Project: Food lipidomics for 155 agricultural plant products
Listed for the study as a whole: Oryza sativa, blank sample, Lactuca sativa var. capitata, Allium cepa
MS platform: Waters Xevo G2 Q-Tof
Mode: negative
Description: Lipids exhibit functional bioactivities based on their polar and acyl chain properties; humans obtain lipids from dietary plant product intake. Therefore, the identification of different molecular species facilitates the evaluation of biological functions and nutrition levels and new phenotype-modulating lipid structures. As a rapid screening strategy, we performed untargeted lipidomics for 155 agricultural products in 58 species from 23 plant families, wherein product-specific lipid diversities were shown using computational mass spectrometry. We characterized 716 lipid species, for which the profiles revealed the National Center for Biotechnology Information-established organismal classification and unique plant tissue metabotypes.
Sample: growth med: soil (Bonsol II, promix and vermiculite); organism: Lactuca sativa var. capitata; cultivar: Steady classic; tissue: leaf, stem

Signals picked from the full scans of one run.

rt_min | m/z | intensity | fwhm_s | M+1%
9.13 | 734.468 | 2.5e2 | 1 | -
9.13 | 758.446 | 1.7e2 | 1 | -
9.14 | 670.452 | 2.0e2 | 2 | -
9.14 | 692.441 | 2.0e2 | 3 | -
9.14 | 182.836 | 1.7e2 | 2 | -
9.15 | 791.414 | 3.5e2 | 1 | -
9.15 | 144.886 | 3.0e2 | 2 | -
9.15 | 756.446 | 2.4e2 | 2 | -
9.16 | 780.451 | 1.8e2 | 2 | -
9.16 | 758.468 | 1.6e2 | 1 | -
9.16 | 195.810 | 2.1e2 | 4 | -
9.16 | 830.725 | 1.8e2 | 1 | -
9.16 | 152.031 | 1.8e2 | 2 | -
9.16 | 142.887 | 1.6e2 | 2 | -
9.17 | 124.053 | 5.8e2 | 1 | -
9.17 | 106.040 | 1.7e2 | 5 | -
9.17 | 763.442 | 1.6e2 | 2 | -
9.18 | 673.481 | 4.6e2 | 2 | -
9.18 | 187.942 | 2.4e2 | 1 | -
9.19 | 322.715 | 2.3e2 | 3 | -
9.19 | 937.545 | 2.6e2 | 5 | -
9.19 | 831.728 | 2.0e2 | 2 | -
9.19 | 756.419 | 1.6e2 | 2 | -
9.21 | 109.043 | 6.2e2 | 4 | -
9.21 | 697.475 | 5.1e2 | 3 | 32
9.21 | 197.807 | 4.7e2 | 2 | -
9.21 | 670.462 | 2.8e2 | 2 | -
9.22 | 829.704 | 4.0e2 | 5 | 74
9.22 | 691.428 | 1.8e2 | 2 | -
9.23 | 672.460 | 5.0e2 | 3 | -
9.23 | 937.534 | 3.3e2 | 5 | -
9.23 | 130.039 | 2.0e2 | 3 | -
9.23 | 146.966 | 1.8e2 | 3 | -
9.23 | 134.040 | 1.7e2 | 3 | -
9.24 | 106.042 | 4.6e2 | 1 | -
9.24 | 694.451 | 4.0e2 | 4 | -
9.24 | 829.723 | 3.2e2 | 2 | -
9.24 | 976.834 | 2.6e2 | 2 | -
9.24 | 148.053 | 2.6e2 | 2 | -
9.24 | 136.052 | 1.8e2 | 4 | -
9.24 | 937.547 | 2.5e2 | 2 | -
9.24 | 739.451 | 1.8e2 | 2 | -
9.25 | 731.431 | 2.3e2 | 2 | -
9.26 | 669.451 | 7.0e2 | 6 | -
9.26 | 696.476 | 5.9e2 | 1 | -
9.26 | 187.943 | 3.9e2 | 1 | -
9.26 | 320.718 | 3.9e2 | 5 | -
9.26 | 142.883 | 2.8e2 | 4 | -
9.26 | 938.522 | 2.3e2 | 3 | -
9.26 | 124.054 | 1.8e2 | 3 | -
9.27 | 201.957 | 2.5e2 | 3 | -
9.27 | 199.804 | 2.6e2 | 1 | -
9.27 | 757.450 | 1.8e2 | 1 | -
9.28 | 734.462 | 3.3e2 | 3 | -
9.28 | 322.718 | 2.2e2 | 4 | -
9.28 | 729.412 | 2.1e2 | 1 | -
9.29 | 197.805 | 2.8e2 | 1 | -
9.29 | 792.419 | 2.5e2 | 3 | -
9.29 | 697.470 | 3.6e2 | 3 | -
9.29 | 769.432 | 2.2e2 | 1 | -
9.29 | 485.286 | 1.9e2 | 3 | -
9.29 | 756.435 | 4.4e2 | 1 | -
9.30 | 975.805 | 6.4e2 | 1 | -
9.30 | 142.880 | 6.0e2 | 2 | -
9.30 | 670.455 | 3.3e2 | 2 | -
9.30 | 195.814 | 2.1e2 | 1 | -
9.31 | 136.052 | 2.1e2 | 3 | -
9.32 | 975.815 | 7.0e2 | 1 | -
9.32 | 144.886 | 1.9e2 | 2 | -
9.32 | 286.755 | 5.0e2 | 2 | -
9.32 | 127.052 | 4.2e2 | 2 | -
9.33 | 758.465 | 1.8e2 | 2 | -
9.33 | 142.885 | 2.4e2 | 2 | -
9.33 | 120.057 | 1.6e2 | 2 | -
9.34 | 318.719 | 2.0e2 | 2 | -
9.34 | 199.805 | 1.8e2 | 2 | -
9.34 | 691.449 | 2.8e2 | 3 | -
9.34 | 121.039 | 2.6e2 | 3 | -
9.35 | 146.965 | 2.0e2 | 1 | -
9.35 | 124.054 | 1.8e2 | 2 | -
9.35 | 121.029 | 3.2e2 | 1 | -
9.35 | 127.051 | 1.6e2 | 1 | -
9.36 | 938.530 | 3.0e2 | 3 | -
9.36 | 320.716 | 2.7e2 | 3 | -
9.36 | 759.465 | 1.8e2 | 2 | -
9.36 | 142.879 | 3.9e2 | 1 | -
9.36 | 673.495 | 2.4e2 | 1 | -
9.36 | 755.429 | 1.8e2 | 2 | -
9.37 | 195.810 | 3.0e2 | 2 | -
9.37 | 729.430 | 2.3e2 | 6 | -
9.37 | 144.888 | 2.1e2 | 2 | -
9.37 | 975.814 | 4.1e2 | 2 | -
9.37 | 756.446 | 1.9e2 | 3 | -
9.38 | 134.035 | 1.9e2 | 1 | -
9.38 | 698.495 | 3.8e2 | 2 | -
9.38 | 769.435 | 2.5e2 | 2 | -
9.39 | 697.480 | 4.9e2 | 3 | -
9.39 | 974.818 | 4.2e2 | 1 | -
9.39 | 691.432 | 2.7e2 | 2 | -
9.40 | 673.481 | 3.4e2 | 3 | -
9.41 | 182.838 | 2.4e2 | 2 | -
9.41 | 123.058 | 2.1e2 | 3 | -
9.41 | 146.966 | 2.6e2 | 1 | -
9.41 | 793.429 | 2.5e2 | 3 | -
9.41 | 694.461 | 3.6e2 | 2 | -
9.42 | 106.042 | 2.6e2 | 2 | -
9.42 | 219.844 | 1.6e2 | 2 | -
9.43 | 144.882 | 3.1e2 | 5 | -
9.43 | 127.052 | 2.0e2 | 4 | -
9.44 | 673.476 | 3.9e2 | 2 | -
9.44 | 199.805 | 3.0e2 | 1 | -
9.44 | 130.040 | 3.2e2 | 1 | -
9.44 | 197.809 | 3.5e2 | 5 | -
9.44 | 239.065 | 2.0e2 | 2 | -
9.45 | 694.448 | 4.4e2 | 4 | -
9.45 | 758.461 | 1.9e2 | 2 | -
9.46 | 691.428 | 2.4e2 | 2 | 66
9.46 | 107.022 | 1.6e2 | 2 | -
9.46 | 134.034 | 1.6e2 | 2 | -
9.46 | 322.715 | 2.6e2 | 3 | -
9.47 | 697.472 | 3.8e2 | 4 | -
9.47 | 123.056 | 2.4e2 | 3 | -
9.47 | 952.512 | 2.1e2 | 2 | -
9.47 | 106.039 | 1.9e2 | 2 | -
9.47 | 758.475 | 1.9e2 | 2 | -
9.47 | 734.460 | 2.0e2 | 2 | -
9.48 | 670.459 | 4.0e2 | 2 | -
9.48 | 320.716 | 2.1e2 | 5 | -
9.48 | 122.035 | 1.8e2 | 3 | -
9.48 | 937.536 | 3.3e2 | 1 | -
9.49 | 951.506 | 1.9e2 | 3 | -
9.49 | 187.940 | 1.5e2 | 5 | -
9.49 | 322.724 | 1.7e2 | 2 | -
9.49 | 137.010 | 2.9e2 | 2 | -
9.49 | 130.039 | 2.1e2 | 1 | -
9.50 | 756.447 | 2.9e2 | 1 | -
9.51 | 106.042 | 2.9e2 | 1 | -
9.51 | 780.434 | 2.3e2 | 1 | -
9.51 | 144.884 | 3.4e2 | 3 | -
9.51 | 691.445 | 2.4e2 | 2 | -
9.51 | 106.039 | 1.8e2 | 2 | -
9.52 | 123.058 | 2.2e2 | 3 | -
9.52 | 670.445 | 1.7e2 | 1 | -
9.52 | 754.423 | 1.6e2 | 2 | -
9.52 | 791.416 | 2.6e2 | 2 | -
9.52 | 793.410 | 1.8e2 | 2 | -
9.53 | 322.718 | 5.1e2 | 1 | -
9.53 | 734.477 | 2.9e2 | 1 | -
9.53 | 158.974 | 2.1e2 | 2 | -
9.53 | 138.020 | 1.6e2 | 4 | -
9.54 | 696.463 | 6.5e2 | 2 | -
9.54 | 142.882 | 2.9e2 | 3 | -
9.54 | 199.805 | 1.8e2 | 2 | -
9.54 | 938.547 | 2.8e2 | 2 | -
9.54 | 485.290 | 2.7e2 | 3 | -
9.54 | 952.530 | 2.5e2 | 4 | -
9.54 | 127.050 | 2.2e2 | 3 | -
9.54 | 672.475 | 5.4e2 | 3 | -
9.54 | 146.967 | 1.6e2 | 2 | -
9.55 | 753.423 | 1.5e2 | 3 | -
9.56 | 320.714 | 2.9e2 | 2 | -
9.56 | 187.944 | 2.8e2 | 1 | -
9.56 | 137.035 | 1.6e2 | 2 | -
9.56 | 758.473 | 1.5e2 | 2 | -
9.56 | 696.475 | 4.4e2 | 3 | -
9.56 | 122.037 | 3.3e2 | 2 | -
9.57 | 670.457 | 3.2e2 | 3 | -
9.57 | 793.433 | 2.8e2 | 3 | -
9.58 | 124.054 | 2.2e2 | 3 | -
9.58 | 136.050 | 1.6e2 | 2 | -
9.58 | 732.444 | 1.8e2 | 2 | -
9.59 | 199.806 | 2.7e2 | 2 | -
9.60 | 697.481 | 4.5e2 | 6 | -
9.60 | 758.453 | 2.8e2 | 2 | -
9.60 | 106.044 | 2.4e2 | 2 | -
9.60 | 757.440 | 1.8e2 | 4 | -
9.60 | 182.838 | 2.0e2 | 3 | -
9.61 | 195.816 | 3.0e2 | 1 | -
9.61 | 106.041 | 2.0e2 | 11 | -
9.62 | 819.530 | 3.1e2 | 3 | -
9.62 | 756.446 | 1.9e2 | 2 | -
9.62 | 927.490 | 1.8e2 | 2 | -
9.62 | 696.469 | 6.8e2 | 3 | -
9.63 | 672.476 | 4.8e2 | 1 | -
9.64 | 951.505 | 3.1e2 | 3 | -
9.64 | 1002.829 | 2.6e2 | 2 | -
9.64 | 691.437 | 2.6e2 | 5 | -
9.64 | 324.707 | 1.6e2 | 2 | -
9.64 | 697.479 | 4.3e2 | 2 | -
9.64 | 938.527 | 2.7e2 | 1 | -
9.65 | 485.291 | 2.1e2 | 1 | -
9.65 | 123.019 | 1.6e2 | 2 | -
9.65 | 320.720 | 2.8e2 | 3 | -
9.65 | 485.284 | 1.7e2 | 2 | -
9.66 | 753.432 | 1.6e2 | 3 | -
9.66 | 729.427 | 2.0e2 | 2 | -
9.67 | 197.806 | 2.2e2 | 2 | -
9.67 | 952.518 | 1.8e2 | 1 | -
9.67 | 815.425 | 1.8e2 | 2 | -
9.67 | 769.430 | 3.3e2 | 2 | -
9.67 | 324.717 | 1.6e2 | 1 | -
9.70 | 1004.851 | 4.8e2 | 4 | -
9.70 | 195.813 | 2.8e2 | 2 | -
9.70 | 125.037 | 2.0e2 | 3 | -
9.70 | 120.054 | 1.6e2 | 2 | -
9.70 | 137.039 | 2.5e2 | 2 | -
9.71 | 142.881 | 2.6e2 | 3 | -
9.72 | 937.539 | 4.0e2 | 2 | -
9.72 | 320.709 | 1.7e2 | 2 | -
9.72 | 127.047 | 1.8e2 | 4 | -
9.73 | 696.465 | 5.6e2 | 2 | -
9.73 | 751.400 | 1.6e2 | 2 | -
9.74 | 197.809 | 3.8e2 | 3 | -
9.74 | 734.458 | 2.4e2 | 1 | -
9.74 | 144.878 | 3.3e2 | 2 | -
9.74 | 107.026 | 1.6e2 | 2 | -
9.75 | 951.522 | 4.0e2 | 2 | 70
9.76 | 761.437 | 2.7e2 | 2 | -
9.77 | 142.883 | 3.0e2 | 2 | -
9.77 | 226.903 | 1.6e2 | 3 | -
9.77 | 937.528 | 3.1e2 | 5 | -
9.78 | 697.511 | 2.3e2 | 2 | -
9.78 | 769.441 | 1.9e2 | 3 | -
9.78 | 694.449 | 4.8e2 | 3 | -
9.78 | 756.456 | 3.2e2 | 2 | -
9.78 | 758.447 | 1.7e2 | 2 | -
9.79 | 144.882 | 2.6e2 | 1 | -
9.79 | 953.532 | 1.9e2 | 1 | -
9.79 | 124.052 | 1.7e2 | 1 | -
9.79 | 763.458 | 1.7e2 | 2 | -
9.79 | 672.468 | 6.2e2 | 4 | -
9.79 | 699.495 | 1.7e2 | 7 | -
9.80 | 670.442 | 3.4e2 | 3 | -
9.80 | 937.541 | 3.4e2 | 2 | -
9.80 | 734.463 | 3.1e2 | 3 | -
9.81 | 780.429 | 1.9e2 | 2 | -
9.82 | 791.404 | 3.0e2 | 3 | -
9.82 | 952.514 | 3.6e2 | 1 | -
9.82 | 322.715 | 3.4e2 | 1 | -
9.82 | 320.718 | 2.4e2 | 2 | -
9.82 | 144.877 | 1.9e2 | 1 | -
9.84 | 815.420 | 2.8e2 | 2 | -
9.84 | 1471.937 | 1.8e2 | 2 | -
9.84 | 127.052 | 1.6e2 | 4 | -
9.84 | 146.966 | 1.6e2 | 5 | -
9.85 | 137.009 | 2.1e2 | 1 | -
9.85 | 197.807 | 2.0e2 | 1 | -
9.85 | 698.486 | 2.0e2 | 1 | -
9.85 | 123.057 | 2.2e2 | 6 | -
9.85 | 769.422 | 2.2e2 | 2 | -
9.85 | 670.465 | 1.9e2 | 2 | -
9.86 | 697.484 | 3.6e2 | 2 | -
9.86 | 142.882 | 2.9e2 | 2 | -
9.87 | 939.526 | 2.4e2 | 2 | -
9.87 | 139.006 | 1.8e2 | 3 | -
9.87 | 195.809 | 1.7e2 | 2 | -
9.88 | 756.442 | 4.2e2 | 4 | -
9.88 | 937.525 | 3.0e2 | 2 | -
9.88 | 124.053 | 2.6e2 | 1 | -
9.88 | 322.713 | 3.6e2 | 3 | -
9.88 | 754.424 | 1.8e2 | 3 | -
9.89 | 791.417 | 5.3e2 | 2 | -
9.89 | 691.437 | 3.8e2 | 3 | -
9.90 | 110.039 | 1.6e2 | 4 | -
9.92 | 197.809 | 3.5e2 | 2 | -
9.92 | 951.511 | 2.4e2 | 2 | -
9.92 | 696.475 | 6.0e2 | 2 | -
9.92 | 757.445 | 3.7e2 | 1 | -
9.92 | 937.539 | 2.8e2 | 6 | -
9.93 | 106.042 | 2.5e2 | 3 | -
9.93 | 692.441 | 2.0e2 | 2 | -
9.93 | 754.434 | 2.9e2 | 1 | -
9.94 | 144.883 | 4.6e2 | 4 | -
9.94 | 219.842 | 4.1e2 | 1 | -
9.94 | 753.426 | 1.6e2 | 3 | -
9.94 | 673.480 | 4.2e2 | 1 | -
9.95 | 697.476 | 4.8e2 | 2 | -
9.95 | 123.056 | 2.0e2 | 1 | -
9.95 | 758.467 | 1.9e2 | 1 | -
9.95 | 130.041 | 1.8e2 | 4 | -
9.96 | 182.839 | 1.7e2 | 1 | -
9.96 | 669.448 | 5.0e2 | 5 | -
9.96 | 937.546 | 2.5e2 | 2 | -
9.96 | 939.538 | 1.8e2 | 3 | -
9.96 | 782.461 | 1.8e2 | 2 | -
9.97 | 694.462 | 5.2e2 | 2 | -
9.97 | 697.483 | 3.8e2 | 2 | -
9.97 | 756.440 | 2.7e2 | 4 | -
9.97 | 670.458 | 4.3e2 | 4 | -
9.97 | 734.470 | 1.9e2 | 2 | -
9.98 | 124.055 | 3.1e2 | 1 | -
9.98 | 322.714 | 2.7e2 | 3 | -
9.98 | 791.414 | 2.6e2 | 4 | -
9.98 | 148.053 | 1.8e2 | 2 | -
9.98 | 127.051 | 1.6e2 | 2 | -
9.99 | 698.492 | 4.9e2 | 2 | 29
9.99 | 729.424 | 2.4e2 | 2 | -
9.99 | 672.463 | 6.8e2 | 4 | -
10.00 | 106.041 | 3.3e2 | 2 | -
10.00 | 197.811 | 1.8e2 | 4 | -
10.00 | 769.431 | 1.6e2 | 2 | -
10.00 | 187.941 | 2.8e2 | 1 | -
10.01 | 673.482 | 4.2e2 | 3 | -
10.01 | 791.404 | 2.1e2 | 2 | -
10.01 | 288.756 | 1.9e2 | 3 | -
10.02 | 694.451 | 4.3e2 | 2 | -
10.02 | 780.437 | 1.6e2 | 1 | -
10.03 | 697.484 | 4.6e2 | 2 | -
10.03 | 485.281 | 2.0e2 | 1 | -
10.03 | 692.439 | 3.7e2 | 1 | -
10.03 | 138.018 | 2.9e2 | 2 | -
10.03 | 673.470 | 2.1e2 | 2 | -
10.04 | 144.881 | 3.1e2 | 4 | -
10.04 | 324.718 | 2.2e2 | 2 | -
10.05 | 136.055 | 1.8e2 | 4 | -
10.05 | 197.807 | 2.6e2 | 3 | -
10.05 | 142.881 | 2.0e2 | 5 | -
10.05 | 146.971 | 1.6e2 | 2 | -
10.06 | 669.451 | 6.6e2 | 3 | 55
10.06 | 756.445 | 3.1e2 | 2 | -
10.06 | 199.803 | 2.5e2 | 2 | -
10.06 | 691.434 | 2.4e2 | 2 | -
10.07 | 951.505 | 2.1e2 | 3 | 60
10.07 | 123.052 | 2.0e2 | 1 | -
10.07 | 789.398 | 4.5e2 | 2 | -
10.07 | 320.720 | 3.6e2 | 3 | -
10.07 | 694.465 | 2.2e2 | 2 | -
10.07 | 110.039 | 1.7e2 | 2 | -
10.07 | 791.426 | 1.6e2 | 3 | 68
10.08 | 670.443 | 1.9e2 | 2 | -
10.08 | 137.028 | 2.2e2 | 1 | -
10.08 | 139.009 | 1.7e2 | 2 | -
10.09 | 224.897 | 3.6e2 | 1 | -
10.09 | 142.884 | 2.5e2 | 4 | -
10.09 | 199.812 | 1.6e2 | 2 | -
10.10 | 124.050 | 1.5e2 | 3 | -
10.10 | 937.560 | 2.6e2 | 1 | -
10.10 | 148.054 | 2.5e2 | 1 | -
10.10 | 691.422 | 2.3e2 | 1 | -
10.11 | 697.469 | 5.1e2 | 2 | -
10.11 | 937.533 | 4.3e2 | 11 | -
10.11 | 226.899 | 1.6e2 | 4 | -
10.11 | 146.875 | 1.7e2 | 3 | -
10.12 | 322.716 | 2.6e2 | 2 | -
10.12 | 694.459 | 4.1e2 | 2 | -
10.12 | 951.515 | 3.7e2 | 2 | -
10.12 | 144.883 | 3.4e2 | 2 | -
10.12 | 137.004 | 5.2e2 | 2 | -
10.13 | 288.754 | 2.5e2 | 1 | -
10.13 | 142.882 | 2.8e2 | 2 | -
10.14 | 180.844 | 6.9e2 | 2 | -
10.14 | 672.470 | 6.5e2 | 6 | -
10.14 | 938.547 | 3.2e2 | 2 | -
10.14 | 124.053 | 2.0e2 | 1 | -
10.15 | 148.052 | 1.7e2 | 2 | -
10.15 | 939.533 | 2.3e2 | 3 | -
10.16 | 756.445 | 2.7e2 | 3 | -
10.16 | 219.845 | 1.9e2 | 3 | -
10.16 | 320.717 | 4.4e2 | 2 | -
10.16 | 670.455 | 3.2e2 | 4 | -
10.16 | 286.750 | 1.6e2 | 1 | -
10.17 | 146.962 | 2.3e2 | 2 | -
10.18 | 795.456 | 2.0e2 | 1 | -
10.19 | 691.444 | 2.6e2 | 3 | -
10.19 | 144.884 | 2.6e2 | 1 | -
10.19 | 322.719 | 2.2e2 | 3 | -
10.20 | 100.936 | 2.1e2 | 2 | -
10.20 | 696.467 | 6.3e2 | 13 | -
10.20 | 146.967 | 2.7e2 | 7 | -
10.21 | 951.538 | 1.7e2 | 1 | -
10.22 | 691.421 | 3.8e2 | 2 | -
10.22 | 106.044 | 3.0e2 | 2 | -
10.22 | 938.548 | 1.9e2 | 2 | -
10.22 | 673.487 | 2.4e2 | 4 | -
10.22 | 142.881 | 2.5e2 | 1 | -
10.23 | 670.462 | 3.9e2 | 3 | -
10.23 | 130.044 | 2.3e2 | 2 | -
10.23 | 1031.894 | 1.8e2 | 2 | -
10.24 | 694.448 | 4.6e2 | 4 | -
10.25 | 144.886 | 3.2e2 | 3 | -
10.25 | 195.811 | 3.0e2 | 3 | -
10.25 | 670.453 | 2.5e2 | 6 | -
10.25 | 110.047 | 1.7e2 | 2 | -
10.26 | 106.038 | 2.8e2 | 3 | -
10.26 | 219.848 | 2.1e2 | 1 | -
10.28 | 732.456 | 2.1e2 | 4 | -
10.28 | 182.836 | 1.8e2 | 3 | -
10.28 | 791.420 | 1.8e2 | 2 | -
10.28 | 137.010 | 1.8e2 | 1 | -
10.28 | 691.434 | 3.5e2 | 2 | -
10.28 | 769.426 | 2.6e2 | 2 | -
10.29 | 673.473 | 5.0e2 | 2 | -
10.29 | 144.881 | 3.9e2 | 5 | -
10.29 | 791.431 | 1.9e2 | 3 | -
10.30 | 672.477 | 6.7e2 | 5 | -
10.30 | 756.443 | 3.4e2 | 3 | -
10.30 | 694.452 | 3.4e2 | 2 | -
10.30 | 760.475 | 2.0e2 | 2 | -
10.31 | 322.712 | 2.6e2 | 2 | -
10.31 | 691.445 | 2.8e2 | 2 | -
